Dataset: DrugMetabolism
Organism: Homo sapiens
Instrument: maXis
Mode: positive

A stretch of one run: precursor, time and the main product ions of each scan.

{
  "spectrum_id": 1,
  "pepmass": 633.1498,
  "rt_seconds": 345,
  "mz_values": [266.9996,275.0505,287.0069,299.1497,321.2352,331.0973,332.1039,356.0676,357.0647,361.0348,371.1046,373.0987,431.0808,499.0322,615.4433,630.2462,631.4556,633.1473],
  "intensity_values": [5,5,8,5,5,6,10,8,11,6,8,18,5,6,11,5,20,100]
}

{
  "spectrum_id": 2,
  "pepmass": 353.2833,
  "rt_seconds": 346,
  "mz_values": [77.0042,79.0203,101.0407,103.0570,117.0757,151.0313,163.1037,213.2035,247.1359,255.9007,291.2635,295.2797,313.2934,317.3300,328.0938,335.2823,351.1743,353.2813],
  "intensity_values": [7,6,6,5,5,6,6,6,5,6,7,16,5,5,6,5,7,100]
}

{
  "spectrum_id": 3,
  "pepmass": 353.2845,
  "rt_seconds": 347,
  "mz_values": [75.0284,79.0191,115.9613,129.0768,131.0898,132.9910,147.0753,156.1269,187.0100,187.9904,215.1473,254.0193,258.1467,295.2778,313.2945,331.3188,332.3057,353.2831],
  "intensity_values": [10,27,7,11,8,13,12,10,9,13,17,7,8,11,14,10,27,100]
}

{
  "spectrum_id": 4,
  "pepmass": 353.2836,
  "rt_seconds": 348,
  "mz_values": [75.0241,79.0222,101.0370,195.0671,196.2121,210.1823,231.1501,249.2576,266.0940,314.3003,331.2825,331.3041,335.1435,349.3184,351.2115,351.2476,351.2885,353.2840],
  "intensity_values": [26,8,11,9,10,10,13,8,12,16,13,24,10,10,18,14,9,100]
}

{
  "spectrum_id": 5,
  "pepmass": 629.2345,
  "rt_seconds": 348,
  "mz_values": [80.9491,197.0799,262.1998,299.1580,331.1031,332.1058,343.1045,344.1047,352.2815,356.0752,357.0723,459.2839,487.1245,571.3812,608.5779,613.4792,626.3302,629.2324],
  "intensity_values": [9,10,9,9,100,14,25,11,8,13,13,7,8,8,8,9,9,51]
}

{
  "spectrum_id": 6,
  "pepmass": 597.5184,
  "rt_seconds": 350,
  "mz_values": [139.1115,163.1444,203.1290,263.2342,279.2337,391.3572,393.3765,405.3723,435.3415,463.3785,559.4756,560.4885,561.4868,576.4694,577.4825,578.4998,594.4855,595.4385],
  "intensity_values": [17,22,19,23,45,32,31,37,29,22,67,33,32,24,100,27,38,43]
}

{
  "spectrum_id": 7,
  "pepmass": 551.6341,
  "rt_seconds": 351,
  "mz_values": [145.0947,161.1283,175.1145,273.2180,283.0932,293.2109,298.3533,309.1427,391.3161,393.3339,412.1855,515.4485,530.4326,531.4337,532.4439,533.4390,549.4532,551.6379],
  "intensity_values": [10,14,11,10,10,16,12,9,10,10,10,12,12,17,18,11,14,100]
}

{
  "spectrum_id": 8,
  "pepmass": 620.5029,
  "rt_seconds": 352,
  "mz_values": [227.9286,267.9420,269.9338,331.9535,332.9315,337.2336,338.2376,339.2523,393.9690,455.9861,475.9924,477.9877,540.0053,541.0038,558.0153,617.4786,618.4795,620.4958],
  "intensity_values": [5,5,10,4,4,16,5,9,5,6,6,15,59,4,13,100,46,42]
}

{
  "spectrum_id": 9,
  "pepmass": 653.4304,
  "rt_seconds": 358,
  "mz_values": [187.0075,221.0605,253.0692,273.0660,275.1571,281.2543,310.1940,371.1613,373.1737,389.1971,391.2000,392.2042,393.1897,395.1677,619.4273,621.4531,636.4338,653.4278],
  "intensity_values": [11,11,13,15,12,15,11,17,33,14,100,32,86,11,16,26,14,34]
}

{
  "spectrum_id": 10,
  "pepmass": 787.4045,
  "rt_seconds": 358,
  "mz_values": [90.9790,184.0704,337.2359,339.2471,353.2714,403.7278,463.7054,524.7726,584.6209,617.4638,618.4808,619.4941,620.4888,621.4927,622.5063,727.3608,751.5591,784.1871],
  "intensity_values": [7,22,11,16,6,7,6,8,6,12,13,100,62,17,6,6,7,6]
}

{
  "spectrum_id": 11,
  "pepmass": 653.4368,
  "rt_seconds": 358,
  "mz_values": [257.0720,257.1038,353.1633,358.1974,371.1775,373.1883,374.1727,375.1818,389.1836,391.1974,393.1967,394.1953,445.7959,608.2627,609.3937,634.3945,651.4159,653.4293],
  "intensity_values": [10,9,10,9,13,47,9,25,13,100,44,12,9,15,11,9,18,35]
}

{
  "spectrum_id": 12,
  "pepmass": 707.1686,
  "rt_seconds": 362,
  "mz_values": [184.8897,223.2783,285.0074,321.2847,341.0350,343.0118,357.0616,357.0900,358.0670,360.0251,361.0273,373.1080,393.1520,431.0728,447.1129,642.4853,705.5703,707.1682],
  "intensity_values": [3,4,4,4,3,5,5,3,6,3,4,4,3,7,3,5,4,100]
}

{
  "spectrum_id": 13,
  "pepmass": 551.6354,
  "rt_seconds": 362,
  "mz_values": [96.0894,129.9854,142.9024,188.8807,233.1665,265.2180,284.2046,284.8240,391.3126,429.2221,454.8806,485.4352,501.4682,511.3207,533.4598,534.4179,535.5253,548.5777],
  "intensity_values": [31,31,32,28,35,42,33,39,30,100,32,28,28,31,42,28,33,30]
}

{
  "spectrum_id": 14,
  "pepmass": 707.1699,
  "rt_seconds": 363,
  "mz_values": [184.8837,223.0598,269.0018,287.0050,355.0682,356.0701,357.0605,371.1033,372.1010,373.1020,431.0785,432.0815,445.1265,447.1168,448.1196,530.9067,703.4763,707.1692],
  "intensity_values": [2,2,2,2,2,4,3,7,3,5,2,2,2,3,2,2,2,100]
}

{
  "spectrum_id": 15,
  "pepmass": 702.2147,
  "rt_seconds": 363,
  "mz_values": [223.0629,281.0493,285.0087,297.0815,298.0802,341.0210,355.0713,356.0689,359.0330,371.0994,372.1060,373.1025,430.0879,431.0851,445.1187,446.1135,568.4188,663.4575],
  "intensity_values": [52,17,13,18,12,26,100,53,14,61,18,17,13,25,54,14,11,29]
}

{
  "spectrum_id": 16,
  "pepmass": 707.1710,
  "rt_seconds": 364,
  "mz_values": [225.0685,283.0478,284.0505,299.0608,336.9568,349.9985,357.0761,358.0705,360.0312,361.0212,362.0210,371.1014,372.0993,374.0931,375.0988,430.0754,447.1069,707.1688],
  "intensity_values": [5,7,3,3,3,3,5,3,4,3,4,5,8,3,4,3,3,100]
}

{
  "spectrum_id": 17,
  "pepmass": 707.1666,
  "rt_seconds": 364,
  "mz_values": [138.9978,265.1023,300.0514,342.7740,345.9749,355.0704,371.1126,373.0988,468.7193,522.9818,578.4875,587.7458,612.1682,634.1581,644.0176,659.9568,703.5591,707.1702],
  "intensity_values": [4,3,3,5,4,6,6,3,3,3,4,3,3,3,3,3,3,100]
}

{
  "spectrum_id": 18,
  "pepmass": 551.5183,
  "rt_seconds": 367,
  "mz_values": [99.1156,121.0664,158.9660,176.0708,232.9506,277.2226,298.3455,299.3053,365.0070,387.0344,429.9034,451.9812,468.8751,471.3788,503.4421,516.4379,548.4598,549.4583],
  "intensity_values": [58,50,66,56,50,80,100,80,52,47,53,48,47,66,53,53,55,48]
}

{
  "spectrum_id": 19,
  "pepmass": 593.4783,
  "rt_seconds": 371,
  "mz_values": [182.0802,200.9511,206.8878,256.8219,295.1513,299.1223,309.3290,310.2641,310.3097,327.3373,337.0892,339.3458,342.7744,462.1048,543.9477,547.1065,591.4496,593.4733],
  "intensity_values": [10,10,9,11,10,12,19,9,35,32,9,13,16,12,13,11,28,100]
}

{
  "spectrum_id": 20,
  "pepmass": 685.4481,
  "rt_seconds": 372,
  "mz_values": [80.9453,208.8798,299.0614,329.8271,359.1466,384.3798,384.6939,404.7414,418.7991,454.0265,478.7621,485.8201,556.1065,590.5324,596.3835,625.3624,625.4232,685.4401],
  "intensity_values": [11,11,11,10,9,11,10,9,14,9,9,11,11,13,10,8,15,100]
}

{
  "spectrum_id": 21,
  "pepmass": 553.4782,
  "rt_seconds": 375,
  "mz_values": [140.9030,198.8540,200.0084,217.0156,218.9178,299.3076,342.7754,376.3845,384.7353,490.9793,509.2892,517.4678,517.4998,535.4823,537.4415,550.6316,551.3575,551.6370],
  "intensity_values": [6,6,6,6,8,6,8,7,6,7,6,10,7,10,6,100,8,69]
}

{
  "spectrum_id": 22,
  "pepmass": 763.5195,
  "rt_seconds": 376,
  "mz_values": [80.9474,101.0696,102.0784,235.9152,256.8172,266.9597,296.8704,301.2041,343.2198,347.2523,385.9840,429.7841,447.3808,558.9880,580.3624,623.3211,643.4888,760.7557],
  "intensity_values": [11,100,15,9,9,9,11,9,14,10,9,9,11,9,14,14,10,10]
}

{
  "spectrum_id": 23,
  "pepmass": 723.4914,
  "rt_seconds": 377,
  "mz_values": [495.2689,551.3229,607.3975,663.4572,664.4503,685.4367,686.4432,687.4513],
  "intensity_values": [6,7,5,12,7,100,29,3]
}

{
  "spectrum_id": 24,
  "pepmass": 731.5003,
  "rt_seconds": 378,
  "mz_values": [110.9217,123.1187,184.8874,225.8770,322.9706,327.1395,345.8565,352.8017,391.8008,429.1875,547.6779,564.0950,647.4220,686.4346,687.4397,688.4540,691.8924,713.9672],
  "intensity_values": [35,14,11,15,16,9,11,9,12,13,12,12,11,62,100,14,12,10]
}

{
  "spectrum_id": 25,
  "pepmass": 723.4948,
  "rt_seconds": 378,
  "mz_values": [551.3328,607.3886,608.3810,663.4603,664.4514,685.4371,686.4404,687.4497],
  "intensity_values": [6,5,3,10,5,100,24,5]
}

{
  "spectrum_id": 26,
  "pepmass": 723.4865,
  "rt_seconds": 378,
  "mz_values": [551.3221,607.3933,608.3891,663.4515,685.4389,686.4399,687.4406],
  "intensity_values": [4,5,4,16,100,25,6]
}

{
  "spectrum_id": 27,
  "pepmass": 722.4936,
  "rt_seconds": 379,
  "mz_values": [385.2477,495.2615,551.3329,607.3891,608.3914,663.4586,664.4604,685.3605,685.4362,686.4402],
  "intensity_values": [3,4,4,6,3,24,18,3,100,26]
}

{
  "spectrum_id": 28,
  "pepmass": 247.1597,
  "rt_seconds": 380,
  "mz_values": [124.0863,125.0896,148.0815,165.1157,206.1388],
  "intensity_values": [100,14,7,3,5]
}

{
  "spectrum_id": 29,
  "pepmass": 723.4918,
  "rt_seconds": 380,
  "mz_values": [607.3882,663.4536,664.4420,685.4366,686.4382,687.4495],
  "intensity_values": [6,15,3,100,26,4]
}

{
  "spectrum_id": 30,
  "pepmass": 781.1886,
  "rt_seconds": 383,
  "mz_values": [138.9051,169.9889,180.9810,326.8968,337.1310,337.1530,357.0707,359.0273,360.0274,374.0826,446.1143,461.4249,603.8904,619.4974,625.3976,663.4449,767.9518,781.1831],
  "intensity_values": [17,10,13,11,14,12,12,20,10,11,13,11,11,10,11,22,13,100]
}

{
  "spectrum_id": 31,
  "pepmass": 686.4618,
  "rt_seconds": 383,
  "mz_values": [133.9880,180.9780,270.7486,333.2192,342.7676,369.1063,371.9285,431.7426,449.0534,499.2613,506.8088,590.5197,605.7897,625.4269,627.4372,651.9532,683.2040,683.5856],
  "intensity_values": [46,44,39,44,37,54,35,37,46,44,48,48,39,86,100,42,37,38]
}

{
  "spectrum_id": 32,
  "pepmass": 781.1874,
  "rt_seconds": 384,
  "mz_values": [166.1254,224.0664,297.0823,299.0787,341.0209,343.0142,356.0712,358.0654,371.1039,372.1032,390.6806,416.0347,429.0916,447.1186,503.1010,504.1029,778.3980,781.1891],
  "intensity_values": [3,3,3,3,4,3,7,4,8,8,3,3,5,6,5,3,3,100]
}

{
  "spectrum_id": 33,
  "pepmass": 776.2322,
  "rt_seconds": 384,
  "mz_values": [114.0645,223.0677,266.9947,268.9901,281.0500,299.0581,301.0565,343.0096,355.0722,356.0706,357.0715,371.1021,372.1009,373.0990,429.0897,445.1107,487.7090,519.1396],
  "intensity_values": [14,48,28,18,33,18,15,16,100,34,27,84,39,18,30,32,23,20]
}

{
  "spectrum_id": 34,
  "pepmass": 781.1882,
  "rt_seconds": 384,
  "mz_values": [223.0654,239.9945,280.9962,297.0817,297.1106,299.0695,300.0731,301.0590,343.0117,355.0670,356.0813,357.0670,359.0707,371.0978,373.1010,431.0872,447.1138,781.1901],
  "intensity_values": [4,3,3,3,3,3,3,3,4,5,3,7,2,4,7,3,3,100]
}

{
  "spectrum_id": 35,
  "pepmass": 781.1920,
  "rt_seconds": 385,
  "mz_values": [215.1452,283.0576,299.0740,301.0603,355.0648,357.0655,358.0662,371.0990,372.1005,373.0948,374.0997,430.0898,431.0794,447.1439,503.1084,521.1588,527.2302,781.1907],
  "intensity_values": [5,4,5,4,11,12,6,14,10,6,5,13,8,5,5,5,4,100]
}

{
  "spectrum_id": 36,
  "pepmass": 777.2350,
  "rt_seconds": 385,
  "mz_values": [223.0612,227.0452,278.9718,281.0507,283.2328,297.0860,302.0579,355.0687,356.0757,357.0713,359.0283,360.0291,371.0989,373.1060,429.0851,431.0789,445.1158,446.1216],
  "intensity_values": [31,17,21,34,20,16,14,22,26,26,17,25,100,15,36,15,53,17]
}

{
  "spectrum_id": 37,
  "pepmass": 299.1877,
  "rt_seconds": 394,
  "mz_values": [80.9473,81.0674,82.9440,90.9724,95.0473,123.1139,133.0836,158.9635,162.9966,184.8884,196.9797,201.0578,217.1028,241.0150,242.9425,296.1901,297.1560,297.2606],
  "intensity_values": [65,43,80,93,44,44,48,100,65,93,53,48,48,53,57,51,56,75]
}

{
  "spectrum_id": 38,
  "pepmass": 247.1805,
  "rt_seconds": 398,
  "mz_values": [80.9467,107.0568,107.9666,124.0636,124.0860,125.0885,131.9382,133.9900,148.0855,165.1110,189.1103,199.9882,206.1392,230.8844],
  "intensity_values": [14,4,6,5,100,17,4,4,12,9,5,4,8,4]
}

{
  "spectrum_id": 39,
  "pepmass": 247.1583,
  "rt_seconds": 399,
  "mz_values": [80.9469,90.9750,107.9674,124.0873,125.0877,162.9044,165.1147,166.0982,166.9539,201.9274,206.1354,224.8625,230.0781],
  "intensity_values": [18,4,5,100,9,3,6,4,8,5,6,5,4]
}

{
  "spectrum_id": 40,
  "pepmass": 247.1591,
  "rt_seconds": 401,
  "mz_values": [80.9481,124.0856,125.0892,148.0874,165.1158,184.9622,187.9870,188.0271,190.1104,201.0483,203.1147,206.1299,218.1276],
  "intensity_values": [9,100,12,5,5,5,5,3,5,5,4,4,5]
}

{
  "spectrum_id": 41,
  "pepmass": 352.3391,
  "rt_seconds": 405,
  "mz_values": [75.0255,83.0863,93.0369,99.0622,105.0723,107.9581,129.1071,158.9617,169.0802,175.1520,177.0900,189.0025,288.8332,312.1945,329.3211,330.3276,331.3251,352.3398],
  "intensity_values": [8,7,14,22,22,9,7,8,10,7,8,7,7,7,100,41,8,38]
}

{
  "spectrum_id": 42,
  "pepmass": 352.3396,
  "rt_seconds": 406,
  "mz_values": [75.0247,83.0827,99.0603,137.0590,137.1300,145.0906,153.1574,184.8867,230.1414,246.2280,294.9828,301.2895,329.1608,329.3240,330.3209,331.3228,332.0168,352.3366],
  "intensity_values": [8,7,9,10,8,8,8,7,8,7,7,8,7,100,17,15,8,46]
}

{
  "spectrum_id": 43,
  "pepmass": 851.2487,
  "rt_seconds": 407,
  "mz_values": [223.0609,285.0117,297.0795,299.0587,341.0214,355.0728,356.0644,357.0549,361.0305,371.1002,372.1001,373.0905,389.1117,429.0906,430.0936,445.1281,446.1197,447.1104],
  "intensity_values": [33,15,15,13,15,100,18,24,16,87,43,18,13,26,18,39,39,13]
}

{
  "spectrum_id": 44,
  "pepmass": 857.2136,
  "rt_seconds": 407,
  "mz_values": [155.1002,190.8969,200.8576,258.9307,302.0599,350.8218,357.0812,358.0768,372.1020,374.1020,397.1591,542.9619,566.9611,647.5912,651.6478,686.4214,787.9973,855.2023],
  "intensity_values": [7,8,7,7,8,7,10,13,7,12,8,9,7,13,7,11,8,100]
}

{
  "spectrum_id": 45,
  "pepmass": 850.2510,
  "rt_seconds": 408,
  "mz_values": [223.0637,226.0441,267.0007,281.0548,285.0106,297.0722,299.0625,355.0701,356.0730,359.0276,371.1008,372.1038,415.0308,429.0851,431.0870,445.1229,446.1252,489.0587],
  "intensity_values": [20,15,48,25,24,16,31,100,58,21,97,26,21,28,17,74,48,15]
}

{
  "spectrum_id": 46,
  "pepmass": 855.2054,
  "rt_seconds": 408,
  "mz_values": [225.0601,226.9525,254.8206,281.0474,297.0713,301.0723,355.0725,356.0713,357.0630,359.0398,371.1046,372.1053,373.0989,431.1043,579.0531,816.2113,818.1771,855.2063],
  "intensity_values": [5,7,9,10,8,7,19,9,17,6,16,7,15,5,5,7,5,100]
}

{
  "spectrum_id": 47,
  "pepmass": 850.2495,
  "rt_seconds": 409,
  "mz_values": [151.0574,223.0672,281.0523,297.0804,299.0588,341.0155,355.0709,357.0730,359.0266,371.0971,372.0988,415.0294,429.0803,430.0799,445.1187,446.1181,503.1045,577.1336],
  "intensity_values": [22,33,28,37,51,69,100,73,38,71,73,30,26,31,79,34,39,31]
}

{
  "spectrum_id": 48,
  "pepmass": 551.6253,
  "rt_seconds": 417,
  "mz_values": [80.9468,132.9866,133.0881,213.0386,225.8794,258.9527,268.9540,280.8011,285.1039,298.3186,339.8598,348.8386,357.1299,366.7586,383.8562,437.1727,448.9741,551.6326],
  "intensity_values": [24,8,9,10,9,8,12,15,8,8,8,8,8,11,8,8,11,100]
}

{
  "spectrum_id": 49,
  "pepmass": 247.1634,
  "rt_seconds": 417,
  "mz_values": [80.9473,92.0199,124.0857,206.1404,219.1241,230.8850,247.1667],
  "intensity_values": [13,6,100,13,5,4,17]
}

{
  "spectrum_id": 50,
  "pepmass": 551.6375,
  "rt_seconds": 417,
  "mz_values": [82.9454,158.9635,177.0098,191.9035,196.8610,243.9381,251.1301,260.8380,266.9254,276.8069,278.8288,299.3369,374.8954,379.7197,394.9429,548.5275,549.6087,551.6317],
  "intensity_values": [13,16,11,12,13,12,12,15,13,14,17,14,12,12,12,11,12,100]
}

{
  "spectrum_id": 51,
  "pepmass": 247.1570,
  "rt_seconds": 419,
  "mz_values": [80.9482,106.0832,118.9676,124.0866,125.0902,126.9718,148.0836,206.1405,207.1267,240.8728],
  "intensity_values": [9,4,5,100,25,5,10,10,3,4]
}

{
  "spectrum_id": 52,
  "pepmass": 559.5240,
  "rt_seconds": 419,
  "mz_values": [90.9765,198.8593,223.8899,227.8762,264.8629,272.9745,296.8667,306.9303,308.2923,344.7693,352.9215,390.9118,422.8083,430.9861,493.2286,557.4398,557.4954,559.5172],
  "intensity_values": [8,6,6,9,6,7,6,7,5,7,6,8,6,5,5,7,12,100]
}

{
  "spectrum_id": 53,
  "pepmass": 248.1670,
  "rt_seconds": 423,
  "mz_values": [80.9487,124.0872,125.0867,126.1065,148.0843,165.1116,185.9814,189.1098,192.0751,229.0423,248.1645],
  "intensity_values": [26,100,11,4,6,10,8,7,7,7,7]
}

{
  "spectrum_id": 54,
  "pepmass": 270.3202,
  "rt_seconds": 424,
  "mz_values": [101.0708,230.1321],
  "intensity_values": [100,69]
}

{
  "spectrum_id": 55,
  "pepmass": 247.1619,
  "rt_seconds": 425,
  "mz_values": [80.9453,83.0581,118.9675,124.0451,124.0856,125.0909,180.9914,206.1370,219.1197,222.8652,247.1624],
  "intensity_values": [8,4,4,4,100,7,3,12,5,3,22]
}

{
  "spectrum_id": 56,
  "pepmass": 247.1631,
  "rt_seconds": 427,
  "mz_values": [80.9469,90.9767,124.0857,125.0899,149.0918,178.9020,185.0854,187.0075,196.8626,204.9925,206.1378],
  "intensity_values": [23,5,100,36,6,4,7,5,9,7,4]
}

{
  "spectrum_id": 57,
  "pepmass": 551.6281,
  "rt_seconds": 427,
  "mz_values": [80.9456,117.9604,118.9715,136.0544,144.9292,158.1581,189.0664,198.8652,213.9815,216.9184,250.9037,279.0907,286.9885,398.6810,402.9146,438.7755,470.9552,551.6349],
  "intensity_values": [9,8,7,10,10,7,8,9,7,11,9,7,9,8,7,8,9,100]
}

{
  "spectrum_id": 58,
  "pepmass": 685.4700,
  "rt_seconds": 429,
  "mz_values": [136.0477,168.0034,206.8858,250.1858,281.8413,289.2606,362.0205,368.9873,379.9223,421.7832,430.0412,430.0807,446.1198,512.9645,569.3829,571.3893,619.5241,683.4217],
  "intensity_values": [25,23,28,36,25,39,24,25,24,25,27,36,27,34,100,25,29,45]
}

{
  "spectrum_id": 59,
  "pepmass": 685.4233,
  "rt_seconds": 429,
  "mz_values": [101.0704,146.9376,206.8907,248.0287,283.8369,298.8807,331.1552,342.9632,350.8190,381.2981,390.8077,409.7752,420.7912,428.9467,450.9049,569.3852,570.3956,682.9283],
  "intensity_values": [89,60,58,56,56,82,64,84,75,58,100,58,58,73,58,80,60,64]
}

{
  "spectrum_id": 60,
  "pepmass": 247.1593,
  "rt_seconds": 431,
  "mz_values": [80.9482,118.9674,123.0739,124.0870,125.0893,148.0861,158.9806,165.1113,199.9834,206.1420,232.8635,235.9089],
  "intensity_values": [4,4,4,100,10,15,4,9,4,7,4,5]
}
